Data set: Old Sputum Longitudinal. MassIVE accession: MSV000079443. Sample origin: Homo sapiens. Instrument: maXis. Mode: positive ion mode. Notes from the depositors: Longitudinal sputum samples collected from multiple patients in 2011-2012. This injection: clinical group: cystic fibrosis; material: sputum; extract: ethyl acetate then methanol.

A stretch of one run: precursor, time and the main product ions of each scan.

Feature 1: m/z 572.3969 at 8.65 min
329.171 100
279.191 98
572.391 79
280.190 36
313.177 36
403.407 29
266.135 27
569.383 25
327.154 24
460.266 24

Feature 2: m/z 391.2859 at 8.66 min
149.017 100
337.196 12
150.020 11
360.739 7
177.029 7
112.925 6
113.141 6
153.054 6
167.029 6
339.221 6

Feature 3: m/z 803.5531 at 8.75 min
413.264 100
414.272 32
385.273 17
413.320 15
389.299 15
184.069 13
304.064 12
749.501 12
234.152 11
368.134 10

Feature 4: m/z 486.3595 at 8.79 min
486.354 100
374.224 71
262.101 52
223.092 37
360.248 36
374.237 35
209.073 33
323.220 33
271.084 32
478.349 32

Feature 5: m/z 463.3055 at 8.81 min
463.300 100
351.171 39
333.246 27
167.094 24
277.102 24
134.091 23
110.066 23
269.012 23
222.108 22
327.205 22

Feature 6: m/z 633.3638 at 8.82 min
621.304 100
633.360 63
577.464 28
630.456 27
211.092 26
630.416 22
307.927 21
265.100 20
313.200 19
497.771 19

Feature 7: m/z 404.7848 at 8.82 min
337.199 100
402.341 83
155.006 69
313.201 69
331.217 65
319.189 61
313.228 49
384.324 40
373.806 39
361.223 39

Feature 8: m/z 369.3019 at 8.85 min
127.033 100
99.036 72
338.812 69
147.111 65
175.861 64
221.029 60
128.037 59
267.044 59
200.901 57
311.291 55

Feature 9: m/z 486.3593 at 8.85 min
374.226 100
95.079 48
229.768 42
385.259 40
385.231 39
302.699 36
378.246 36
250.069 34
201.000 33
203.138 32

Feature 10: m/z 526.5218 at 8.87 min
526.517 100
283.261 60
270.277 58
478.333 36
331.214 30
482.973 29
361.280 28
102.086 27
386.767 27
344.317 25

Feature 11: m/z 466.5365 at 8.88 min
466.533 100
189.029 11
164.107 11
342.234 11
396.314 10
464.509 10
100.099 9
190.081 9
176.104 9
203.005 9

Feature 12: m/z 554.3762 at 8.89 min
554.371 100
236.123 50
504.345 41
339.222 35
144.070 26
133.081 25
252.124 24
254.137 24
404.783 23
321.207 23

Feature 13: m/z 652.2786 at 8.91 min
292.152 100
365.246 46
650.419 46
650.381 45
441.308 42
566.972 41
649.380 41
226.115 40
179.105 39
255.179 37

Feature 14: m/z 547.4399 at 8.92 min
209.046 100
294.140 99
183.169 95
193.047 95
210.045 71
277.143 51
111.124 49
166.088 49
295.153 47
211.038 46

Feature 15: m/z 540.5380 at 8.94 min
540.532 100
256.260 83
284.293 55
311.292 39
283.258 33
257.264 30
312.290 26
537.575 25
339.213 25
504.328 18

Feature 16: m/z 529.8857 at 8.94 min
526.528 100
313.197 92
331.209 78
478.322 78
144.072 71
57.021 70
319.197 64
527.391 63
271.284 58
308.979 55

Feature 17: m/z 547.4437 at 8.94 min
183.168 100
209.041 85
293.140 57
277.144 56
137.053 43
193.050 40
478.325 36
248.123 34
490.362 32
294.137 31

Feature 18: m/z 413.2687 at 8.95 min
189.010 100
170.998 46
301.138 37
189.033 35
302.142 32
185.005 30
116.048 29
137.123 27
185.130 27
302.183 27

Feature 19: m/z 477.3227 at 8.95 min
153.049 100
477.320 57
365.192 40
171.059 37
366.194 26
362.222 26
135.038 24
125.054 19
417.297 19
475.332 17

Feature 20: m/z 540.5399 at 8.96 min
540.532 100
256.260 72
311.291 62
284.292 49
283.261 26
312.297 23
339.220 16
478.330 16
537.575 12
285.291 12

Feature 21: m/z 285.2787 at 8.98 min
206.965 100
95.082 54
266.106 44
125.093 42
137.088 42
97.090 41
119.083 41
97.061 37
171.045 37
201.040 37

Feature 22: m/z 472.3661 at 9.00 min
153.049 100
171.061 29
154.051 10
125.056 10
153.012 9
171.018 7
172.066 7
202.130 7
413.277 7
362.230 7

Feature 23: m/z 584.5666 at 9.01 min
300.287 100
253.068 32
319.193 31
301.295 30
311.295 28
329.324 27
313.309 23
529.364 23
312.303 22
175.110 21

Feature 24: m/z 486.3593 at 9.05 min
486.355 100
375.225 66
166.085 50
426.810 45
232.791 45
444.826 44
121.059 43
244.964 43
374.226 41
459.809 40

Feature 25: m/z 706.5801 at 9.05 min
184.068 100
563.536 20
478.333 16
519.125 11
293.094 10
319.140 10
340.301 9
436.736 9
641.493 9
172.829 8

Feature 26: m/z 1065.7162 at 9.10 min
204.083 100
520.506 87
682.567 54
521.511 45
451.372 41
441.291 39
366.136 34
541.531 32
445.137 28
782.565 26

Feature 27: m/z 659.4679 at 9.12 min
659.460 100
465.330 20
600.440 18
599.444 14
565.242 13
547.325 12
577.468 11
265.094 10
509.187 10
548.333 10

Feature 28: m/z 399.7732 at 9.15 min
339.218 100
357.219 37
331.208 35
321.212 35
397.317 31
330.723 29
180.944 29
243.133 27
341.225 27
135.115 26

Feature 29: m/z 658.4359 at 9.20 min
658.426 100
643.289 66
223.047 23
509.188 23
611.348 21
292.155 21
565.245 19
600.436 18
271.200 17
643.589 17

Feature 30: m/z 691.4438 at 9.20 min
691.440 100
689.510 93
688.475 42
251.091 35
184.068 35
689.465 33
233.091 28
483.174 27
371.233 26
538.300 26

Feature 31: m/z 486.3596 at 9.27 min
374.226 100
375.229 22
262.101 16
268.014 11
263.111 9
219.170 9
246.098 9
231.948 9
483.917 9
358.009 8

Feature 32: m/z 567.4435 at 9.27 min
248.124 100
266.135 80
564.609 42
565.610 21
202.118 20
175.107 17
249.128 14
267.138 12
220.130 12
239.126 11

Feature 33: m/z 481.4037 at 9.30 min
222.111 100
194.113 44
176.102 32
177.103 32
240.121 32
264.261 31
121.091 29
204.097 28
167.100 25
219.169 23

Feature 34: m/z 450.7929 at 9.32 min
450.789 100
369.728 56
264.264 43
187.041 42
345.003 42
239.243 42
283.286 41
410.152 41
231.115 38
378.776 38

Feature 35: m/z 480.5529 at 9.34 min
480.550 100
478.532 9
160.972 8
194.118 8
422.980 8
53.898 7
110.095 7
124.136 7
267.106 7
122.116 7

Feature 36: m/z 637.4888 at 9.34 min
313.177 100
397.274 57
601.480 47
398.272 47
637.485 46
603.478 44
602.489 43
399.267 40
311.158 34
223.141 34

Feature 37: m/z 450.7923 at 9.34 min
450.793 100
264.262 90
420.762 86
360.747 46
441.799 43
94.062 38
442.785 38
361.258 36
364.350 36
421.279 36

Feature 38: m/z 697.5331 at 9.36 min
184.069 100
514.458 31
639.458 25
515.454 21
638.453 20
267.086 20
520.505 17
694.459 17
519.255 15
146.813 14

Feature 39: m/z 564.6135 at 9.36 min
313.173 100
292.100 97
157.080 92
561.462 91
256.254 89
237.103 86
387.323 84
562.398 81
197.968 80
561.387 80

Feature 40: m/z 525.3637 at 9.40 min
285.147 100
492.548 42
435.751 31
313.176 29
523.591 26
240.269 25
264.107 24
239.234 23
263.193 23
253.249 23

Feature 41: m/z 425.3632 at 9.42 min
425.360 100
183.043 14
220.928 13
163.007 12
124.991 12
263.761 11
411.741 11
311.295 11
385.973 11
169.078 11

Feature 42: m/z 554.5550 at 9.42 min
554.548 100
311.289 34
270.275 30
313.179 26
271.280 23
133.083 22
283.256 22
151.091 22
284.269 21
298.316 21

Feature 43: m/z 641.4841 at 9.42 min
391.304 100
641.475 88
601.478 70
603.503 55
603.492 49
638.483 42
137.000 38
283.261 38
315.181 33
392.308 33

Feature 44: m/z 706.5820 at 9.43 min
184.067 100
185.072 29
641.477 12
147.056 10
135.111 10
642.490 10
704.455 10
92.031 9
237.005 9
155.099 9

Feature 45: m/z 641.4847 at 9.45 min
391.301 100
137.000 52
407.291 43
603.490 43
171.005 40
153.000 36
121.009 34
638.496 31
392.312 30
393.304 29

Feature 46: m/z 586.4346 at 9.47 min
213.074 100
253.065 52
584.563 50
211.055 46
161.057 46
335.210 44
209.076 43
212.059 40
207.056 33
583.355 32

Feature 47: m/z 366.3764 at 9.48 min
284.289 100
305.172 25
193.014 24
125.051 23
266.245 22
109.093 21
116.099 20
264.123 20
285.290 19
295.193 19

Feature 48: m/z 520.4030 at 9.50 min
250.141 100
407.235 24
190.118 22
296.140 17
98.879 15
191.102 14
390.251 14
225.066 14
240.235 13
267.047 13

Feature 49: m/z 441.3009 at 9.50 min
438.500 100
167.053 88
258.015 87
224.100 78
328.956 70
346.201 70
219.166 68
301.129 68
170.990 66
229.030 66

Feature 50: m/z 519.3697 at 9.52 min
250.140 100
519.365 69
407.241 41
251.145 34
225.073 17
516.482 14
408.278 13
459.361 13
232.120 12
289.918 12

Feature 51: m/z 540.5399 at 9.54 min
540.532 100
256.257 92
538.577 49
537.580 30
284.292 29
311.294 28
283.260 27
361.054 22
256.296 20
312.285 19

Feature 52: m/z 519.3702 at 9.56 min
519.363 100
250.140 35
278.134 30
407.238 18
232.124 14
191.101 13
251.145 9
296.147 8
233.143 6
508.517 6

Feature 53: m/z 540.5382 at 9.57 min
540.531 100
311.290 76
538.590 75
537.573 60
284.292 50
300.284 48
257.269 43
312.295 38
252.270 27
538.304 26

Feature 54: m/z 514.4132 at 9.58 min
181.044 100
109.057 31
137.056 17
256.261 15
283.261 14
153.048 14
182.049 11
237.900 10
199.058 9
390.321 9

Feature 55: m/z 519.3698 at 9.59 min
519.363 100
407.239 32
296.145 11
408.238 10
250.139 9
295.113 9
251.042 6
289.112 6
322.653 6
177.113 5

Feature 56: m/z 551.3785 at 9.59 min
313.177 100
311.161 65
211.042 54
209.045 46
312.166 37
463.332 34
314.176 33
207.104 27
464.332 25
104.974 24

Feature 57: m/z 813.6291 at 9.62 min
184.068 100
185.073 14
810.586 8
207.992 5
603.537 5
811.626 4
323.104 4
186.069 4
324.110 4
627.541 4

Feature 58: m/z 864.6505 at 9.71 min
540.532 100
522.522 47
355.074 42
541.537 34
461.324 30
325.092 24
307.075 22
862.611 21
299.060 20
233.091 18

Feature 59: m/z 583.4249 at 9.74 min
225.072 100
207.060 49
179.062 20
263.118 18
158.966 17
198.077 17
123.037 16
265.097 16
272.963 16
128.986 16

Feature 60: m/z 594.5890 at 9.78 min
264.121 100
283.259 53
284.262 34
338.336 34
234.110 28
232.126 21
339.344 20
161.115 20
163.105 19
201.127 19

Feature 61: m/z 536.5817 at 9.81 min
313.178 100
299.162 64
267.265 45
239.235 45
300.170 23
256.259 20
117.157 16
194.995 15
149.042 14
315.161 14

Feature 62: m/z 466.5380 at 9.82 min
466.532 100
226.125 16
339.229 15
464.257 13
311.081 13
235.131 12
358.175 12
189.895 11
268.047 11
371.049 11

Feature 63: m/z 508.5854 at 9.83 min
508.581 100
506.564 27
262.248 13
363.786 12
280.861 10
125.122 9
301.157 8
399.473 8
494.966 7
440.152 7

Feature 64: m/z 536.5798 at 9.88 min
299.163 100
314.189 53
313.175 51
267.266 48
239.233 33
300.155 28
190.812 28
173.073 27
323.255 25
313.130 23

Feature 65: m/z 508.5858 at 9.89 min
508.580 100
397.232 9
506.568 8
381.799 7
343.128 6
173.885 5
506.312 5
350.025 5
194.021 5
397.801 5

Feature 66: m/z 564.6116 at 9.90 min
564.604 100
284.290 83
311.293 77
312.323 63
283.259 60
267.263 23
270.279 15
302.306 15
268.288 15
312.291 14

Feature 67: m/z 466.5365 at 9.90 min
466.535 100
107.963 20
243.285 19
282.045 18
451.307 16
354.225 16
154.970 15
343.191 15
109.097 14
357.189 14

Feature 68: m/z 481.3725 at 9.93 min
263.194 100
313.178 98
264.201 71
155.089 58
153.126 49
441.752 48
187.100 44
435.240 42
362.374 42
161.120 37

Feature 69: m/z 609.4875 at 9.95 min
276.119 100
204.134 52
277.122 25
319.223 24
205.137 21
299.056 17
177.120 14
502.306 12
248.123 12
238.969 10

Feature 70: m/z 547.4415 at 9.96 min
193.048 100
209.044 99
293.136 84
461.327 56
277.141 46
481.358 36
294.133 31
419.232 30
263.191 30
296.154 30

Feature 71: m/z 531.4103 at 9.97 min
529.527 100
104.992 84
528.524 49
177.016 33
235.009 33
197.043 31
123.112 29
268.300 29
501.279 29
471.425 28

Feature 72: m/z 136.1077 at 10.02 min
106.060 100
120.075 56
121.080 51
107.067 34
107.010 33
134.091 33
133.968 32
94.056 27
136.107 24
122.070 23

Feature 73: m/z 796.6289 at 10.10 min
184.069 100
796.620 14
386.333 11
753.270 11
476.285 11
566.409 10
186.073 9
323.104 9
295.111 9
257.734 8

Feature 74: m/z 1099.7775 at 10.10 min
569.364 100
570.367 28
571.364 14
572.353 4
457.367 4
821.021 4
574.384 3
845.612 3
548.344 3
555.411 3

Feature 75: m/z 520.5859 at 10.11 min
518.568 100
218.981 45
475.434 41
517.303 41
239.141 40
270.312 36
518.358 36
299.192 35
296.329 33
386.955 33

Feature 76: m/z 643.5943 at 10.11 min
391.305 100
137.002 61
121.008 43
373.289 33
152.997 30
283.262 30
602.493 25
118.113 24
392.309 24
171.998 20

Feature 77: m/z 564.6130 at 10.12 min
312.324 100
209.039 69
106.988 66
243.114 64
267.263 62
348.121 62
104.995 60
284.288 57
354.120 54
490.333 54

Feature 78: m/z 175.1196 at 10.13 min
159.087 100
160.096 57
110.055 41
118.057 39
145.071 39
134.084 34
175.117 33
131.074 32
158.090 32
173.103 32

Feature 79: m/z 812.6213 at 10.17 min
184.068 100
550.377 54
323.106 33
812.615 25
147.117 19
146.982 18
241.212 18
362.159 18
279.102 17
466.294 16

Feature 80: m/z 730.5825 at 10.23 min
184.067 100
340.286 31
339.284 25
203.151 22
279.082 19
151.912 16
589.383 15
135.113 15
197.132 15
168.158 14

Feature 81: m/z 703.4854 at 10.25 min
173.072 100
184.066 84
553.379 48
313.176 41
175.119 40
314.193 24
175.072 20
185.081 20
293.700 20
314.299 19

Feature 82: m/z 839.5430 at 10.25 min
309.127 100
310.127 20
312.158 16
553.376 13
133.154 11
305.170 11
363.127 11
297.099 11
311.158 11
321.150 11

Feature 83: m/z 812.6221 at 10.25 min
184.068 100
749.536 33
550.521 32
185.079 29
283.110 26
550.885 26
459.786 24
284.130 23
551.373 23
280.100 23

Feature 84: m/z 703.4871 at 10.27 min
553.388 100
173.071 94
175.118 61
701.394 53
184.068 47
313.174 38
483.396 38
315.178 35
173.101 34
183.178 32

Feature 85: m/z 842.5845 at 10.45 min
842.575 100
217.103 43
351.107 19
301.157 13
279.086 13
346.163 13
122.091 12
347.160 12
365.179 12
297.091 11

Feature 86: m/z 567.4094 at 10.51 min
327.195 100
267.264 93
564.606 60
565.607 48
282.274 31
313.176 30
284.290 26
314.183 22
295.131 20
277.210 17

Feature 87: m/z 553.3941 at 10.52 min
313.178 100
550.625 23
263.194 18
551.626 13
314.180 10
315.179 8
271.276 6
286.302 5
297.275 5
547.800 5

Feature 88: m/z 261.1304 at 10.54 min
175.056 100
201.121 65
245.113 63
248.156 61
248.134 57
123.073 56
203.116 54
246.103 53
259.212 53
188.065 51

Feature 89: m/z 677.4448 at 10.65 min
677.449 100
675.481 58
143.098 41
604.491 38
95.091 37
422.211 37
239.961 36
169.047 34
469.298 34
675.579 34

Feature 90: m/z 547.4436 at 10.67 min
209.045 100
293.137 47
210.045 47
461.327 37
194.046 24
193.049 24
149.042 20
211.047 19
470.433 16
463.341 15

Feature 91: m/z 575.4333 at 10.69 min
575.427 100
463.303 25
253.177 9
465.314 9
464.304 8
225.078 7
351.164 7
207.062 6
255.182 6
463.142 6

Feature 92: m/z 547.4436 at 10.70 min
209.042 100
293.136 44
461.322 38
193.048 33
462.327 29
211.061 27
212.060 24
277.141 19
416.340 19
210.061 17

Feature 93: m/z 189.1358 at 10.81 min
173.104 100
189.137 55
174.111 48
160.105 47
145.073 46
171.088 45
159.086 43
172.091 31
162.122 28
148.072 26

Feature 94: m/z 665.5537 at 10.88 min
276.119 100
283.259 78
311.292 70
277.121 54
204.136 52
294.132 49
121.058 26
663.466 25
250.143 21
295.133 18

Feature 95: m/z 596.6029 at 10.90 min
596.598 100
312.323 42
311.293 36
313.325 25
194.994 21
267.088 14
180.973 12
212.999 10
210.990 10
283.254 10

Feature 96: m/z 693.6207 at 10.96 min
693.617 100
623.381 37
194.129 22
141.077 21
298.270 21
426.255 20
448.328 20
691.535 19
251.231 18
284.258 18

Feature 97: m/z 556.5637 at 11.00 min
556.556 100
313.179 23
364.305 18
359.211 18
111.112 18
223.075 18
181.049 18
270.285 16
133.086 15
177.021 15

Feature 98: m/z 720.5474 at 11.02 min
184.066 100
720.538 89
683.236 29
156.132 27
129.090 26
427.324 25
161.100 23
313.148 22
698.970 22
271.999 22

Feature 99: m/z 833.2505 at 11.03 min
355.066 100
357.062 52
221.080 37
356.065 34
299.061 32
239.094 25
282.044 24
503.111 24
240.091 22
358.053 22

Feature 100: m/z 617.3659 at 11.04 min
601.485 100
602.486 47
603.482 19
357.068 9
254.137 8
615.569 8
600.496 7
161.108 6
283.082 6
355.060 6

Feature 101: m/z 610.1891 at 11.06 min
355.068 100
356.067 69
239.089 41
357.061 34
415.034 33
239.119 22
221.079 19
299.054 17
149.041 16
300.061 16

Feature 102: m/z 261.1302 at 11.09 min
175.057 100
245.112 43
162.051 34
173.099 32
197.110 30
155.901 29
190.059 28
189.073 27
261.131 26
212.120 24

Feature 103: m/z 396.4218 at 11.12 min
396.419 100
340.351 40
394.222 17
144.991 15
166.904 15
212.996 15
311.302 15
337.133 15
212.099 14
281.772 14

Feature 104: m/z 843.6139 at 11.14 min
843.610 100
258.159 39
760.586 34
293.711 33
425.135 33
309.129 32
840.615 31
223.143 31
117.081 29
283.280 29

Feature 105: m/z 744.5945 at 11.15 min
184.068 100
385.269 57
606.542 45
741.565 36
117.053 30
741.612 27
597.385 26
147.061 26
605.546 24
124.993 24

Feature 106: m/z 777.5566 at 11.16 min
775.535 100
361.275 68
777.548 53
285.098 45
774.595 35
184.065 22
596.359 21
258.255 21
355.069 20
775.613 20

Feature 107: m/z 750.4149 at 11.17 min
709.378 100
710.383 79
385.267 46
253.066 39
711.380 38
386.284 30
709.516 18
680.551 18
606.552 16
169.873 13

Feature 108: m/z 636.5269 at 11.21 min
601.488 100
602.486 51
603.483 46
281.095 27
602.594 21
345.221 20
257.230 19
267.269 19
135.099 18
275.079 18

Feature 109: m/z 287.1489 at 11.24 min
175.060 100
112.070 59
188.062 49
167.007 48
211.876 43
212.050 43
287.153 43
106.078 42
113.053 41
143.057 41

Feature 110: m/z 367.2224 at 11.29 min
267.166 100
324.325 76
268.165 50
125.931 43
229.117 42
285.921 40
348.221 39
285.017 37
365.132 35
350.337 33

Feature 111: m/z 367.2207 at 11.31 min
267.160 100
324.325 66
116.976 45
218.872 45
193.019 42
322.161 38
365.163 34
155.015 34
353.147 34
365.197 33

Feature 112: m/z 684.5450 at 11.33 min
239.050 100
241.069 55
298.139 37
177.063 25
257.058 23
221.037 22
311.295 22
130.155 19
577.366 18
223.061 18

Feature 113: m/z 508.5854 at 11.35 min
508.580 100
363.790 6
113.128 6
212.235 6
343.132 6
420.398 6
469.717 5
134.081 5
317.093 5
342.300 5

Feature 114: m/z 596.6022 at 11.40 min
596.598 100
311.291 97
312.322 70
281.103 33
283.082 31
180.976 27
212.998 25
435.268 25
193.155 21
234.866 21

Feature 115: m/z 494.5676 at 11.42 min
494.564 100
126.007 6
357.968 5
446.339 5
407.828 4
111.114 4
270.312 4
428.786 4
492.813 4
268.304 4

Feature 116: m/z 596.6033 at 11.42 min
596.596 100
213.004 51
228.999 49
312.321 43
178.994 41
194.990 30
283.085 29
197.015 20
368.219 20
299.072 20

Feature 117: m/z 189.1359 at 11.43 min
174.111 100
159.085 67
173.103 56
160.103 48
189.133 39
161.102 39
171.086 35
172.100 33
175.128 32
158.090 31

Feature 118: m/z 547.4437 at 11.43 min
209.041 100
461.320 88
295.147 69
463.340 59
294.134 56
193.046 51
277.142 46
362.189 42
296.319 38
492.283 38
